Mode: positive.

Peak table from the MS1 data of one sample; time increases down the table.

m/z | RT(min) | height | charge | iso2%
208.943 | 3.62 | 5.3e3 | - | -
727.992 | 3.62 | 4.5e3 | 3 | -
458.621 | 3.62 | 4.3e3 | 3 | -
149.058 | 3.62 | 1.5e4 | - | -
687.435 | 3.62 | 1.5e4 | 2 | -
118.064 | 3.62 | 1.3e4 | - | -
464.300 | 3.62 | 8.1e3 | 3 | -
689.908 | 3.62 | 6.9e3 | 2 | -
465.951 | 3.62 | 6.2e3 | - | -
647.082 | 3.63 | 8.9e3 | - | -
656.062 | 3.63 | 4.3e3 | 2 | -
646.577 | 3.63 | 2.4e4 | 1 | -
646.327 | 3.63 | 1.5e4 | 2 | -
255.942 | 3.63 | 1.4e4 | - | -
861.425 | 3.63 | 6.5e3 | 3 | -
312.153 | 3.63 | 5.6e3 | 1 | -
480.626 | 3.64 | 8.8e3 | 3 | -
236.999 | 3.64 | 6.7e3 | - | -
711.923 | 3.64 | 6.4e3 | 2 | -
861.439 | 3.64 | 4.8e3 | - | -
256.954 | 3.64 | 4.1e3 | - | -
709.446 | 3.64 | 1.2e4 | 2 | -
478.975 | 3.64 | 9.4e3 | 3 | -
473.301 | 3.64 | 4.8e3 | 3 | -
218.977 | 3.64 | 4.1e3 | - | -
215.092 | 3.65 | 6.4e3 | - | -
231.907 | 3.65 | 6.4e3 | - | -
278.024 | 3.65 | 4.0e3 | - | -
331.203 | 3.65 | 1.2e4 | 1 | -
255.010 | 3.65 | 4.5e3 | - | -
234.206 | 3.65 | 4.1e3 | - | -
493.653 | 3.66 | 1.3e4 | 3 | -
282.903 | 3.66 | 4.2e3 | - | -
255.945 | 3.66 | 1.5e4 | - | -
495.301 | 3.66 | 9.7e3 | - | -
733.937 | 3.66 | 6.6e3 | 2 | -
487.976 | 3.66 | 4.6e3 | 3 | -
731.458 | 3.67 | 1.1e4 | 2 | -
508.327 | 3.68 | 1.5e4 | 3 | -
509.978 | 3.68 | 1.1e4 | 3 | -
753.470 | 3.68 | 1.0e4 | 2 | -
502.651 | 3.68 | 5.9e3 | 3 | -
197.172 | 3.69 | 1.4e4 | - | -
272.933 | 3.69 | 9.5e3 | - | -
775.484 | 3.69 | 9.5e3 | 2 | -
777.962 | 3.69 | 5.1e3 | 2 | -
523.005 | 3.70 | 1.5e4 | 3 | -
524.654 | 3.70 | 1.3e4 | 3 | -
775.477 | 3.70 | 8.6e3 | 2 | -
517.327 | 3.70 | 4.9e3 | 3 | -
526.306 | 3.70 | 4.2e3 | - | -
537.679 | 3.72 | 1.7e4 | 3 | -
532.005 | 3.72 | 4.4e3 | 3 | -
540.979 | 3.72 | 4.3e3 | - | -
799.973 | 3.72 | 4.0e3 | 2 | -
539.330 | 3.72 | 1.4e4 | 3 | -
797.495 | 3.72 | 7.5e3 | - | -
552.353 | 3.73 | 1.7e4 | 3 | -
255.945 | 3.73 | 1.5e4 | - | -
554.009 | 3.73 | 1.4e4 | 3 | -
819.515 | 3.73 | 7.7e3 | 2 | -
554.002 | 3.74 | 1.3e4 | 3 | -
546.676 | 3.74 | 5.6e3 | - | -
278.027 | 3.74 | 4.1e3 | - | -
337.224 | 3.74 | 5.2e3 | - | -
239.966 | 3.75 | 9.1e3 | 1 | -
567.031 | 3.75 | 1.8e4 | 3 | -
568.681 | 3.75 | 1.3e4 | 3 | -
841.524 | 3.75 | 6.4e3 | 2 | -
561.352 | 3.75 | 4.5e3 | 3 | -
570.338 | 3.75 | 4.4e3 | 3 | -
866.013 | 3.76 | 4.4e3 | 1 | -
581.706 | 3.77 | 1.8e4 | 3 | -
583.356 | 3.77 | 1.3e4 | 3 | -
863.540 | 3.77 | 5.7e3 | 2 | -
914.292 | 3.77 | 1.2e4 | - | -
914.092 | 3.78 | 1.7e4 | - | -
255.942 | 3.78 | 1.5e4 | - | -
761.749 | 3.78 | 1.3e4 | 3 | -
913.895 | 3.78 | 1.2e4 | 1 | -
762.250 | 3.78 | 1.0e4 | - | -
914.498 | 3.78 | 9.6e3 | - | -
231.907 | 3.78 | 6.3e3 | - | -
913.693 | 3.78 | 5.1e3 | - | -
768.238 | 3.78 | 4.4e3 | 3 | -
73.531 | 3.78 | 4.1e3 | - | -
921.684 | 3.78 | 3.9e3 | - | -
598.032 | 3.78 | 1.1e4 | 3 | -
761.586 | 3.78 | 8.6e3 | 3 | -
885.550 | 3.78 | 5.2e3 | 2 | -
914.699 | 3.78 | 5.1e3 | - | -
596.384 | 3.79 | 1.3e4 | 3 | -
611.056 | 3.79 | 1.4e4 | 3 | -
612.707 | 3.79 | 1.1e4 | 3 | -
385.146 | 3.79 | 1.1e4 | 1 | -
218.151 | 3.79 | 7.7e3 | - | -
908.067 | 3.79 | 4.6e3 | 2 | -
81.520 | 3.80 | 1.8e4 | - | -
123.040 | 3.80 | 1.4e4 | - | -
625.730 | 3.81 | 1.3e4 | 3 | -
